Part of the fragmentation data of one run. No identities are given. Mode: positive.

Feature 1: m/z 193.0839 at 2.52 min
193.0817  999; 135.0499  230;
149.0122  220; 179.0008  207;
141.9685  198; 164.9811  162;
145.0475  135; 174.0902  130;
170.9670  126; 97.9900  108;
119.0470  108; 177.0938  108;
107.0539  95; 136.0476  95;
165.0099  95; 183.0686  90;
146.0315  85; 150.9695  85;
151.1113  81; 123.0406  77;
108.9577  72; 168.9495  59;
132.9649  54

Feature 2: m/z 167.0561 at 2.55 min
167.0565  999; 84.9615  735;
149.0418  284; 150.0439  118;
143.9991  110; 135.0308  107;
147.0579  101; 120.9820  96;
123.0840  96; 151.1214  93;
151.0229  87; 143.0255  79;
125.0960  73; 153.0205  73;
133.0138  70; 156.9472  70;
131.0710  68; 137.1405  68;
76.0247  65; 92.0611  65;
102.9677  62; 131.0077  62;
157.0267  59; 91.0576  56;
120.0818  56; 124.0354  56;
125.9832  53; 132.0141  53;
144.9350  53; 134.9992  45;
162.0059  39

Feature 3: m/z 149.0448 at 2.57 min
149.0462  999; 112.0292  266;
133.0177  266; 107.0279  250;
130.9833  241; 123.0825  233;
91.0586  225; 122.0208  225;
127.0388  225; 112.0547  191;
121.0675  191; 132.0101  183;
76.0269  158

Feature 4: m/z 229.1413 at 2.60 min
229.1422  999; 193.1530  49;
201.0778  47; 211.1302  44;
155.0391  43; 163.9451  43;
145.1055  42; 149.0962  42;
179.0582  36; 219.1390  36;
115.0338  34; 169.1248  34;
174.9769  34; 179.1105  34;
84.9598  33; 139.0756  33;
221.0862  33; 186.9537  32;
165.0912  31; 135.1208  30;
188.1602  28; 81.0686  27;
144.8923  27; 212.1244  27;
213.1227  27; 139.1118  26;
163.0882  26; 90.9486  25;
85.0620  22; 109.0991  22;
151.1095  22; 195.0978  22;
130.0788  21; 149.0164  21;
178.0609  21; 113.0610  20

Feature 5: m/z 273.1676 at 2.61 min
273.1703  999; 167.1091  184;
256.2317  156; 147.1207  143;
180.0536  143; 220.0378  139;
185.0046  106; 187.1474  106;
271.2679  106; 228.1713  98;
139.0737  94; 180.1139  94;
191.0003  90; 211.1306  86;
184.0901  82; 221.1133  82;
108.0752  78; 109.0611  78;
166.9740  78; 167.0301  78;
233.1085  74; 239.1362  65;
119.0017  57

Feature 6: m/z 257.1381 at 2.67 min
121.0988  999; 97.0666  948;
149.0139  809; 184.9868  689;
137.0945  534; 141.1049  517;
204.0188  517; 239.0159  517;
111.0608  465; 203.0003  465;
179.1049  431; 252.9610  431;
101.0601  413; 239.1684  413;
169.0361  396; 239.0354  396;
184.9437  379; 167.0217  362;
213.0835  362; 102.0924  345;
133.0480  345; 163.0752  345;
185.9882  345; 255.1212  345;
166.9778  327; 230.2507  327;
253.9566  327; 110.1049  310;
129.0796  310; 169.0851  293;
188.0477  293; 201.0591  293;
240.1384  276; 251.0815  276;
133.1003  241

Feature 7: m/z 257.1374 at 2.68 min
257.1349  999; 184.9883  163;
179.1083  105; 139.0810  100;
149.0129  93; 223.0513  89;
254.9617  72; 203.0215  68;
112.9943  63; 137.1323  61;
166.9769  54; 125.8932  51;
83.0482  49; 163.0791  49;
195.1314  49; 212.9207  49;
131.0011  47; 184.0766  37;
239.0929  37

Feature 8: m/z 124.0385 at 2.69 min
124.0384  999; 93.0205  187;
96.0449  107; 95.0502  99;
81.0717  84; 99.9496  73;
90.9499  70; 84.9598  62

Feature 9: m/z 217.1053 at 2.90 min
217.1047  999; 98.0161  137;
111.0758  125; 145.1064  113;
124.0856  109; 189.1216  109;
177.0107  94; 150.0152  90;
175.0341  90; 176.9768  90;
115.0724  86; 167.1194  86;
180.1152  86; 181.1542  86;
200.0118  86; 199.1123  78;
148.0648  66; 156.9926  66;
195.0509  66; 201.0922  66;
194.9962  55

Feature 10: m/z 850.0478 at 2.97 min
807.9970  999; 850.0486  166;
319.9305  114; 675.9664  112;
175.9905  100; 543.9598  96;
808.9941  91; 344.9431  78;
376.1973  78; 471.8110  78;
212.9043  75; 775.7388  75;
230.0833  66; 583.9892  64;
235.9783  59; 698.3276  59;
162.9691  57; 248.1092  57;
381.1453  57; 485.1008  57;
658.7258  57; 701.8701  57;
253.1126  55; 805.5305  55;
263.9374  52; 534.9863  52;
635.9730  52; 217.1509  50;
451.9566  50; 582.4384  50;
293.8925  48; 361.9218  48;
382.8436  48; 420.8832  48;
673.2969  48; 706.5519  48

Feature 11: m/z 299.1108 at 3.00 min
251.0541  999; 137.1380  964;
122.1026  895; 123.0433  895;
97.0695  827; 109.1115  827;
187.0657  792; 80.0269  758;
99.0809  723; 177.0443  723;
109.0652  689; 130.0051  689;
224.9388  689; 259.1349  689;
283.0347  689; 208.9111  620;
237.1492  586; 285.0087  586;
297.1236  586; 225.1167  551;
263.1413  551; 297.0987  517;
296.9538  413

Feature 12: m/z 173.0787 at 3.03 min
150.0154  999; 173.0750  694;
132.0044  465; 97.0633  195;
152.0625  168; 110.9092  126;
167.0245  114; 131.9303  107;
85.0658  103; 104.0089  88;
128.0517  88; 99.0040  80;
149.0102  76; 130.9925  72;
122.0181  69; 127.1177  65;
129.9991  61; 88.0356  53;
74.9302  42

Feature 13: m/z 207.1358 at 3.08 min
207.1385  999; 84.9592  221;
162.0059  200; 125.9868  193;
167.0159  137; 134.8854  112;
144.0034  112; 170.0330  112;
174.9751  102; 86.9790  95;
167.0559  88; 175.0031  84;
149.0119  77; 137.0611  67;
163.9966  63; 203.0038  60;
130.9990  53; 161.1940  53;
160.0703  42

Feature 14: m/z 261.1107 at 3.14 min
261.1111  999; 186.9810  123;
103.0536  93; 122.0128  93;
169.0904  87; 209.0944  87;
188.9909  81; 184.9895  75;
105.0695  72; 197.1138  72;
183.1029  66; 205.0811  66;
234.0332  66; 135.0372  63;
125.0341  60; 237.0215  60;
79.0545  57; 95.0836  57;
170.9836  57; 130.9997  51;
149.0142  51; 151.0107  51;
199.9853  51; 74.9758  48;
165.0854  48; 198.9447  48;
230.1187  48; 177.8960  36;
242.9756  33

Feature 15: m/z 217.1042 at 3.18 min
217.1050  999; 195.0180  267;
131.9713  166; 140.0584  138;
201.1027  124; 174.0527  120;
98.9881  115; 158.1512  110;
161.0971  110; 200.1274  110;
146.0460  106; 85.0268  101;
171.0766  92; 194.9402  83;
190.1356  78; 99.9863  74;
171.9899  74; 112.9941  64

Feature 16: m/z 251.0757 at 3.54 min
223.0459  999; 149.0229  487;
195.0111  318; 209.0224  229;
223.2818  152; 130.0121  148;
218.0315  148; 224.0368  144;
167.1110  140; 84.9991  135;
123.0906  123; 215.1418  123;
74.9326  119; 121.0082  119;
193.9980  119; 79.0535  114;
121.0318  114; 204.0248  114;
210.9911  114; 226.9679  114;
238.9651  114; 139.0167  106;
217.0258  102; 217.0629  102;
150.9950  93; 175.1445  93;
177.0575  93; 207.0335  93;
198.8847  89; 233.2028  89;
80.0143  80; 222.0793  80;
251.0737  80; 172.9789  72;
174.9693  68; 180.9531  68

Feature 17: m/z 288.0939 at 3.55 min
223.0460  999; 245.0786  859;
251.0775  713; 195.0125  607;
209.0283  475; 204.0206  397;
232.0497  318; 246.0787  313;
214.0430  230; 130.0141  145;
231.9953  98; 177.0034  86;
187.0204  83; 224.0488  83;
139.1138  81; 245.0051  81;
158.0237  78; 205.1676  78;
173.0940  76; 139.0159  73;
208.0260  73; 121.0036  71;
180.1080  69; 85.0639  66;
205.0196  61; 271.1297  61;
207.0345  56; 250.1014  56;
149.0225  51; 162.9746  51;
279.7311  51; 159.0813  49;
172.0107  49; 271.1729  49;
241.0194  47; 263.0353  47

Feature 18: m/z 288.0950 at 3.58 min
245.0781  999; 223.0454  392;
251.0744  375; 246.0778  359;
195.0154  315; 216.0766  218;
112.0004  211; 209.0302  208;
204.0205  198; 167.0236  168;
260.0780  151; 247.0819  141;
196.0245  131; 204.0017  131;
207.0275  131; 222.9918  124;
265.0322  107; 230.9064  104;
107.0683  97; 197.0141  97;
130.0114  94; 249.0160  94;
224.0493  90; 280.0524  90;
156.0948  87; 172.9897  87;
87.0893  84; 214.0265  84;
232.0489  84; 131.0019  80;
186.0581  80; 212.1309  77;
218.0362  74; 186.2095  70;
261.0632  70; 263.1009  70

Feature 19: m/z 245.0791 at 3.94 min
245.0820  999; 83.0846  102;
188.0201  99; 116.0035  93;
130.9989  93; 207.0842  84;
110.1068  74; 185.0131  71;
209.1784  71; 149.0623  62;
118.0838  59; 154.0715  56;
201.0475  56; 139.0356  53;
242.0370  53; 132.8320  50

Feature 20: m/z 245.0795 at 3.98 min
245.0799  999; 191.1720  80;
81.0655  74; 149.0153  74;
224.1523  74; 175.0830  69;
112.1212  66; 228.9462  63;
83.0863  55; 241.9993  47;
203.0241  38; 175.0320  36;
182.1598  36

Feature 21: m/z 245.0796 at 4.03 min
245.0801  999; 132.0187  120;
211.1336  112; 229.1163  112;
230.0994  105; 115.9773  101;
125.0963  93; 221.1537  93;
198.0126  89; 169.0192  81;
226.0563  77; 177.0162  74;
151.0120  70; 210.0814  70;
120.0815  66; 92.0499  54;
201.0359  50

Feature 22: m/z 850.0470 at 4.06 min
808.0056  999; 245.9389  247;
809.0113  160; 850.0566  153;
302.9723  150; 271.9108  132;
675.9509  132; 306.9316  125;
228.8908  111; 272.9270  104;
451.9364  104; 474.8470  104;
433.9501  101; 678.9243  101;
249.9934  97; 266.9268  97;
292.9257  97; 333.1606  97;
339.1965  97; 583.5320  94;
563.9620  90; 125.9919  87;
675.9829  87; 371.1031  84;
554.0021  84; 584.0052  84;
243.9386  80; 498.9120  80;
655.9739  80; 710.9294  80;
805.1005  80; 236.9726  77;
283.8959  73; 322.8784  73;
585.9774  73; 620.7354  73

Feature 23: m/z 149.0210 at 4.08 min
149.0239  999; 146.9838  58;
95.0156  54; 117.0420  51;
121.0331  51; 106.0156  49;
82.9861  42; 116.0056  42;
132.0014  42; 122.0233  40;
99.0014  36

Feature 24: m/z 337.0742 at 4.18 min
337.0748  999; 146.9967  54;
335.1369  54; 306.9845  53;
262.9773  51; 313.1372  51;
95.0866  47; 335.1253  47;
167.0367  45; 252.0312  44;
266.9996  44; 125.0305  40;
283.0356  40; 149.0216  36;
166.7962  36; 173.0500  36;
227.0245  36; 231.1703  36;
100.9915  35; 116.0824  35;
209.0784  35; 219.1334  35;
251.0433  35; 278.1358  35;
335.2217  35; 265.1488  33;
276.2039  31; 312.0105  31;
319.2251  31; 99.0431  29;
299.0700  29; 279.1097  27;
158.9457  25; 179.0148  25

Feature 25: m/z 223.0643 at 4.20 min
223.0646  999; 149.0242  793;
177.0567  452; 207.0342  371;
209.0124  279; 191.0007  105;
186.0348  95; 196.9775  85;
181.9944  66; 151.0218  65;
195.0326  62; 198.9589  55;
169.0283  54; 200.9705  53;
75.0271  52; 210.0106  46;
167.0300  44; 150.0284  43;
192.0032  41; 215.9888  41;
161.9532  39; 186.1895  39;
208.0350  39; 150.9765  38;
164.9718  37; 118.9930  34;
152.0610  34; 158.0229  34;
202.1435  34; 171.0130  32

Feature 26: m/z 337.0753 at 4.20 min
337.0753  999; 335.2136  43;
246.1912  27; 335.2684  25;
299.0671  24; 227.0350  23;
151.0028  21; 178.0121  21;
190.9703  17; 270.0635  17;
141.0159  16; 164.0612  16;
197.0051  16; 265.0171  16;
280.9338  16; 229.0016  16;
263.0092  16; 296.0454  16;
314.1759  16; 206.9776  15;
226.0635  14; 240.0609  14;
255.0371  13; 236.9739  13;
283.0413  13; 335.1499  13;
335.1039  12; 335.1361  10

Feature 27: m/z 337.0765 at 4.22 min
337.0738  999; 335.2176  125;
289.0602  74; 238.1088  56;
309.0241  56; 269.1179  51;
298.9855  50; 151.0077  48;
197.9819  48; 241.9634  48;
290.0244  48; 225.0454  45;
250.0080  45; 317.1967  45;
207.0309  42; 136.0138  40;
169.0189  40; 288.0208  40;
293.1045  40; 234.1227  39;
283.0341  39; 221.1172  37;
247.1976  37; 248.2107  37;
301.0601  37; 335.1399  37;
135.0048  35; 247.1694  35;
279.1599  35; 302.6919  35;
193.0881  32; 197.1302  32;
278.1777  32; 335.1188  32;
262.9414  31; 301.1784  31

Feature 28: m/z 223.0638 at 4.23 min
149.0238  999; 177.0551  516;
121.0364  168; 150.0250  133;
223.0623  133; 122.0317  120;
183.0354  100; 199.9958  80;
133.0646  73; 186.0301  68;
203.0590  65; 148.9586  63;
169.9531  60; 135.9530  58;
200.9779  58; 181.0858  55;
178.0653  53; 158.9858  50;
195.0018  50; 207.0314  50;
107.0803  48; 129.9943  48;
175.0297  43; 177.0189  40;
209.0383  40

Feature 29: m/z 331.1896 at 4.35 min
331.1898  999; 276.1641  171;
329.2123  131; 205.0577  70;
143.0715  66; 223.1316  65;
260.1294  63; 207.0156  55;
191.1787  53; 227.9372  53;
261.1362  51; 95.0156  47;
211.1595  47; 135.0830  46;
201.9643  46; 121.1008  44;
232.1803  44; 289.1542  44;
329.3071  40; 275.1863  38;
299.0554  38; 312.9771  38;
256.0342  36; 278.1610  36;
256.0935  34; 275.0757  34;
311.1141  34; 311.1561  34;
116.0028  32; 125.1285  32;
159.0284  32; 86.1023  30;
177.0584  30; 246.1278  30;
329.1702  27; 201.0038  23

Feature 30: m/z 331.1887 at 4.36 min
331.1878  999; 276.1607  480;
202.1233  88; 260.1344  71;
146.1021  55; 186.0912  51;
275.0582  51; 220.0973  49;
277.1530  49; 261.2332  46;
133.0172  43; 88.1135  42;
244.1468  42; 272.1559  42;
271.0459  40; 274.1189  39;
293.0585  39; 255.0304  38;
259.0809  36; 273.1049  36;
276.1964  35; 315.1658  35;
149.0581  33; 175.0644  33;
223.0587  33; 246.1218  32;
297.2184  32; 303.1938  32;
311.1600  32; 329.2056  32;
262.0935  30; 264.2006  30;
276.0085  30; 299.0807  30;
87.9787  29; 188.0750  29

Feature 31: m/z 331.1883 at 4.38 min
331.1906  999; 276.1624  320;
172.0053  98; 329.1834  81;
274.0881  77; 155.0378  73;
131.0041  69; 233.0618  69;
235.1166  66; 329.2084  66;
275.1380  62; 216.0040  56;
309.0302  56; 188.0700  54;
249.9954  54; 178.1686  52;
302.9421  52; 153.0515  50;
173.0596  50; 174.0616  48;
202.1220  46; 260.1191  46;
189.1513  44; 199.0552  44;
179.1061  40; 315.1279  39;
122.0078  37; 198.9830  37;
232.0729  37; 328.9377  37;
150.0104  35; 226.0938  35;
232.0260  35; 123.0853  33;
157.1008  33; 182.9251  33

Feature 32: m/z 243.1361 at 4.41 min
243.1354  999; 198.1595  73;
109.0977  45; 169.0890  45;
124.0803  40; 165.0138  40;
119.0862  35; 205.0149  35;
227.1337  35; 151.0769  31;
199.9967  23; 202.1291  19;
221.1605  19

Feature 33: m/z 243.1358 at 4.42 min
243.1353  999; 169.0095  43;
150.0918  42; 210.1171  38;
200.0735  35; 207.1510  35;
201.1248  34; 202.9877  31;
179.9813  30; 209.0444  30;
225.0470  30; 98.0983  28;
176.9766  26; 141.9972  25;
240.9438  25; 165.0634  24;
197.0590  24; 113.0597  22;
227.1211  22; 187.1125  20;
131.0114  16; 199.9839  16

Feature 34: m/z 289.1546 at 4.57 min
289.1569  999; 243.0345  158;
262.0421  137; 217.1769  129;
263.0722  125; 121.1056  121;
149.0185  121; 211.0963  121;
276.9459  121; 134.0127  112;
153.1280  112; 104.0385  104;
109.0650  104; 225.2574  100;
240.9398  100; 260.0654  100;
278.0634  100; 201.0841  96;
123.0936  92; 119.0841  87;
185.0062  83; 233.0834  83;
255.9663  83; 180.8856  79;
245.0239  75; 247.0599  75;
256.0543  75; 93.0714  71;
197.0740  71; 184.9422  67;
243.0823  67; 247.2420  62;
287.1460  62; 157.0373  58;
203.0167  58; 215.0203  58

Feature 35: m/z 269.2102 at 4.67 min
269.2123  999; 128.0959  136;
263.9764  132; 202.9501  124;
125.0921  121; 223.0626  109;
81.0697  98; 209.0991  98;
165.0946  90; 208.9784  87;
184.9859  75; 185.9831  75;
109.0993  72; 124.0842  72;
125.1290  72; 207.1807  72;
117.0003  68; 228.9777  68;
202.0854  64; 111.0423  60;
166.9754  60; 130.9933  53;
208.0624  53; 213.0271  49

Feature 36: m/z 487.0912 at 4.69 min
487.0913  999; 149.0128  37;
227.0402  33; 286.8982  28;
163.1153  26; 315.1615  26;
428.4747  26; 211.0137  25;
344.9411  24; 225.9328  23;
240.9780  22; 359.9475  22;
407.1107  22; 415.0438  22;
393.1068  21; 252.9910  20;
100.9460  20; 191.1039  20;
391.9392  20; 426.9701  20;
482.7478  20; 130.9981  19;
193.0353  19; 307.0737  19;
440.1550  19; 445.4966  19;
485.3921  19; 220.9047  18;
305.0886  17; 223.0644  16;
227.0763  16; 269.2103  16;
306.9593  16; 343.0389  16;
456.2757  16; 461.1001  16

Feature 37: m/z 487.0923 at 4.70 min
487.0918  999; 485.1100  64;
426.0429  34; 321.2348  26;
394.9440  26; 215.1394  25;
379.8173  25; 115.0057  24;
415.0261  24; 281.0909  23;
217.0085  22; 223.0616  21;
291.9112  20; 411.2337  20;
419.1803  20; 87.9774  20;
227.0280  19; 231.1294  19;
263.0322  19; 207.0526  18;
237.0458  18; 377.0028  18;
381.3921  18; 294.8949  17;
432.0752  17; 431.1200  16;
447.0505  16; 192.0724  16;
227.0499  16; 336.0966  16;
413.1708  15; 222.9792  14;
226.0531  14; 275.0547  14;
316.9789  14; 335.1786  14

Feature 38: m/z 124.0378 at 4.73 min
124.0385  999; 96.0444  153;
99.9480  117; 119.0390  113;
80.0537  85; 84.0567  85

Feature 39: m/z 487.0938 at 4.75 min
487.0892  999; 294.9814  61;
218.0121  59; 341.4191  53;
293.1208  51; 485.1078  51;
170.0514  48; 237.1503  48;
339.8746  46; 402.4031  46;
471.0978  46; 239.0963  43;
300.0506  43; 238.9163  41;
446.2260  41; 147.1190  39;
270.8142  39; 392.9948  39;
469.2441  39; 133.0894  38;
221.1168  38; 228.0468  38;
246.9706  38; 316.0116  38;
457.4338  38; 252.0923  36;
151.9086  33; 333.1409  33;
336.8658  33; 284.0552  31;
293.8982  31; 298.0850  30;
303.9730  30; 330.9815  30;
404.9178  30; 282.9195  28

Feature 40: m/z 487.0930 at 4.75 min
487.0909  999; 485.1116  56;
322.0134  43; 114.9566  40;
279.0001  38; 352.9939  36;
117.9915  35; 447.1215  35;
289.1757  34; 285.0247  33;
387.9710  33; 212.0479  31;
250.9296  31; 381.0373  31;
397.9800  31; 414.0114  31;
436.0082  31; 449.9612  31;
215.1266  30; 219.0277  30;
426.1471  30; 362.9688  29;
485.0804  29; 149.0411  28;
247.9124  28; 284.1606  28;
326.9906  28; 393.1400  28;
484.1299  28; 358.4004  26;
358.8041  26; 374.8333  26;
404.1003  26; 177.0145  25;
233.0553  25; 235.0108  25

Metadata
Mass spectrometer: maXis
Study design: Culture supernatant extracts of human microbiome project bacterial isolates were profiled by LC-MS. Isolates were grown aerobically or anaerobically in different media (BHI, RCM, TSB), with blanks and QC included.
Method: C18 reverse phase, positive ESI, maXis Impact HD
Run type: blank
Data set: HMP cultures full set
Tags: bacteria, cultures, gut
MassIVE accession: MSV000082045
